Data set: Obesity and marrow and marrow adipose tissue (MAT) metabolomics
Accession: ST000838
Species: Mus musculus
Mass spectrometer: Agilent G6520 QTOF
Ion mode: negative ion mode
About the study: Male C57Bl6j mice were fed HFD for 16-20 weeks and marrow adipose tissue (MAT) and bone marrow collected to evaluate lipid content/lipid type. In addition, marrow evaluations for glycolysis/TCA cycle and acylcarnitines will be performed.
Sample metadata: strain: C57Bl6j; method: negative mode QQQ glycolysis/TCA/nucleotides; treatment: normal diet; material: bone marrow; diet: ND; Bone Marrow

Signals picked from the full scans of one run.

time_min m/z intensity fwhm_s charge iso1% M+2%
5.74 978.906 1.5e3 45 - - -
5.74 573.912 1.3e3 41 - - -
5.76 1032.870 2.4e3 42 1 29 -
5.76 479.957 1.9e3 55 - - -
5.76 171.030 1.3e3 23 - - -
5.77 623.960 3.1e3 47 - - -
5.77 132.012 2.1e3 62 - - -
5.77 830.914 1.3e3 43 - - -
5.77 633.870 1.1e3 31 - - -
5.79 1092.825 2.5e3 40 - - -
5.79 1036.865 1.7e3 43 - - -
5.79 236.020 1.1e3 10 - - -
5.81 59.015 3.0e3 59 - - -
5.81 828.915 1.6e3 44 - - -
5.81 126.104 1.2e3 36 - - -
5.82 1094.822 1.7e3 37 - - -
5.82 478.961 1.6e3 39 - - -
5.84 594.878 1.3e3 48 - - -
5.86 945.829 4.5e3 44 - - -
5.86 534.923 2.0e3 52 - - -
5.86 1150.780 1.7e3 40 - - -
5.86 741.876 1.4e3 46 - - -
5.86 156.029 1.2e3 46 - - -
5.87 1034.868 3.2e3 43 - - -
5.87 1005.783 2.5e3 44 1 27 52
5.87 426.917 2.4e3 48 - - -
5.89 885.873 4.4e3 48 - - -
5.89 943.833 3.0e3 45 - - -
5.89 681.919 1.7e3 48 - - -
5.89 1090.827 1.7e3 42 - - -
5.91 742.871 3.8e3 45 - - -
5.91 1001.789 1.8e3 43 - - -
5.91 544.832 1.7e3 43 - - -
5.91 250.026 1.4e3 23 - - -
5.91 265.049 1.4e3 31 - - -
5.91 221.959 1.2e3 64 - - -
5.91 221.093 1.2e3 7 - - -
5.92 947.828 3.0e3 41 - - -
5.92 626.953 1.6e3 48 - - -
5.92 1059.746 1.5e3 33 - - -
5.92 739.876 1.4e3 44 - - -
5.94 831.910 2.3e3 47 1 23 -
5.94 486.872 1.5e3 46 - - -
5.94 447.882 1.3e3 26 - - -
5.94 949.824 1.1e3 38 - - -
5.96 1003.786 3.4e3 42 - - -
5.96 287.932 1.7e3 49 - - -
5.96 888.873 1.2e3 45 - - -
5.99 796.836 4.4e3 46 - - -
5.99 428.913 1.7e3 50 - - -
5.99 1152.778 1.5e3 41 - - -
5.99 1181.659 1.3e3 22 - - -
5.99 799.833 1.3e3 45 - - -
6.01 800.830 4.1e3 43 - - -
6.01 1063.742 2.4e3 44 - - -
6.01 860.786 2.1e3 40 - - -
6.01 802.827 1.6e3 39 - - -
6.01 484.876 1.6e3 51 - - -
6.01 1065.743 1.1e3 39 - - -
6.01 1148.773 1.1e3 19 - - -
6.02 916.746 3.7e3 38 - - -
6.02 1179.659 1.7e3 15 - - -
6.02 1065.735 1.3e3 14 - - -
6.02 450.874 1.2e3 43 - - -
6.04 854.794 3.3e3 39 - - -
6.04 1061.745 2.4e3 42 - - -
6.04 1119.702 1.8e3 36 - - -
6.04 602.792 1.1e3 43 - - -
6.06 595.873 4.6e3 49 1 15 24
6.06 478.962 1.4e3 18 - - -
6.06 345.891 1.3e3 49 - - -
6.07 339.875 2.0e3 52 - - -
6.07 1121.700 1.9e3 33 1 51 69
6.07 976.703 1.9e3 37 - - -
6.07 243.920 1.3e3 35 - - -
6.07 236.023 1.2e3 21 - - -
6.09 912.750 2.0e3 37 - - -
6.09 131.079 1.8e3 20 - - -
6.09 542.835 1.3e3 44 - - -
6.09 536.923 1.2e3 16 - - -
6.11 974.705 3.2e3 37 - - -
6.11 337.878 1.7e3 52 - - -
6.11 970.709 1.4e3 34 - - -
6.11 1177.657 1.2e3 23 - - -
6.12 390.918 3.1e3 58 - - -
6.12 1034.662 2.1e3 29 1 29 -
6.12 184.966 1.7e3 45 - - -
6.14 185.962 1.9e3 57 - - -
6.14 652.836 1.3e3 38 - - -
6.15 858.788 3.9e3 44 - - -
6.15 1030.666 1.9e3 34 - - -
6.15 1088.623 1.6e3 20 - - -
6.15 958.168 1.1e3 12 - - -
6.17 182.969 3.8e3 58 - - -
6.17 713.789 2.5e3 40 - - -
6.17 1092.624 2.2e3 19 - - -
6.17 1179.644 1.8e3 15 - - -
6.17 592.880 1.3e3 47 - - -
6.17 1091.624 1.1e3 15 - - -
6.19 943.624 2.5e3 30 - - -
6.19 508.833 1.7e3 39 - - -
6.19 505.840 1.1e3 45 - - -
6.20 827.707 4.5e3 37 - - -
6.20 190.055 4.2e3 32 - - -
6.20 972.707 3.2e3 37 1 28 -
6.20 765.755 2.8e3 41 - - -
6.20 1032.663 2.6e3 32 - - -
6.20 655.829 2.0e3 45 - - -
6.20 1146.581 1.9e3 29 1 61 -
6.20 251.025 1.8e3 22 - - -
6.20 397.834 1.5e3 33 - - -
6.20 1033.653 1.2e3 11 - - -
6.20 1135.118 1.2e3 9 - - -
6.22 1150.583 3.5e3 23 1 44 62
6.22 918.743 1.9e3 42 - - -
6.22 250.837 1.6e3 8 - - -
6.22 1094.616 1.1e3 26 - - -
6.24 707.797 4.4e3 39 - - -
6.24 1148.581 3.6e3 23 - - -
6.24 883.670 3.5e3 32 1 35 -
6.24 823.713 1.9e3 34 - - -
6.24 231.137 1.2e3 18 - - -
6.24 1104.050 1.1e3 5 - - -
6.24 1165.068 1.1e3 6 - - -
6.25 682.709 3.8e3 32 - - -
6.25 999.586 1.7e3 16 1 42 -
6.25 1105.058 1.6e3 8 1 85 77
6.27 618.759 3.9e3 30 - - -
6.27 829.705 3.0e3 34 - - -
6.27 566.792 2.3e3 40 - - -
6.27 945.622 2.1e3 30 - - -
6.27 1092.603 1.8e3 10 - - -
6.27 869.127 1.7e3 20 - - -
6.27 913.648 1.7e3 17 - - -
6.27 915.648 1.6e3 13 - - -
6.27 889.662 1.4e3 33 - - -
6.27 184.093 1.2e3 27 - - -
6.27 155.054 1.2e3 11 - - -
6.27 1154.577 1.1e3 29 - - -
6.29 624.750 3.1e3 32 - - -
6.29 1065.536 2.3e3 27 - - -
6.29 178.017 2.0e3 43 - - -
6.29 1005.578 1.6e3 24 - - -
6.29 684.705 1.5e3 18 - - -
6.29 947.619 1.4e3 30 - - -
6.29 831.703 1.3e3 32 - - -
6.29 959.161 1.3e3 21 - - -
6.29 445.886 1.3e3 16 - - -
6.29 840.151 1.2e3 19 - - -
6.30 825.709 4.3e3 36 - - -
6.30 1057.545 4.1e3 25 - - -
6.30 1001.586 2.8e3 17 1 39 90
6.30 301.879 2.8e3 44 - - -
6.30 176.012 2.0e3 46 - - -
6.30 941.628 1.9e3 31 - - -
6.30 1090.584 1.9e3 6 - - -
6.30 1117.502 1.7e3 11 - - -
6.32 885.667 4.5e3 28 1 27 63
6.32 216.070 3.7e3 27 - - -
6.32 118.971 2.9e3 71 - - -
6.32 871.125 2.1e3 16 1 77 44
6.32 914.639 2.0e3 4 - - -
6.32 999.577 1.9e3 16 - - -
6.32 841.149 1.5e3 21 1 82 74
6.32 1179.460 1.5e3 10 - - -
6.32 881.673 1.3e3 25 - - -
6.32 152.003 1.2e3 34 - - -
6.32 231.132 1.1e3 13 - - -
6.34 736.672 4.6e3 32 - - -
6.34 676.718 2.5e3 35 - - -
6.34 1075.979 1.7e3 10 - - -
6.34 1121.502 1.5e3 13 - - -
6.34 1045.008 1.4e3 10 - - -
6.34 515.749 1.2e3 24 - - -
6.34 1176.452 1.2e3 5 - - -
6.35 1001.572 2.6e3 11 1 42 98
6.35 800.622 2.1e3 26 - - -
6.35 734.675 2.0e3 35 - - -
6.35 858.582 1.8e3 28 - - -
6.35 910.549 1.8e3 14 - - -
6.35 824.614 1.7e3 22 - - -
6.35 1047.001 1.6e3 7 - - -
6.35 455.792 1.6e3 47 - - -
6.35 1118.493 1.5e3 10 - - -
6.35 468.107 1.5e3 49 - - -
6.35 395.837 1.4e3 41 - - -
6.35 447.883 1.3e3 20 - - -
6.35 1015.026 1.2e3 15 - - -
6.37 740.667 4.1e3 30 - - -
6.37 1150.560 2.4e3 7 - - -
6.37 826.611 2.4e3 21 - - -
6.37 870.128 2.0e3 22 - - -
6.37 134.897 1.8e3 80 - - -
6.37 1073.987 1.5e3 10 - - -
6.37 186.045 1.4e3 24 - - -
6.37 251.105 1.4e3 37 - - -
6.37 799.628 1.3e3 18 - - -
6.37 828.602 1.3e3 19 - - -
6.39 187.043 3.9e3 32 - - -
6.39 912.544 3.3e3 26 - - -
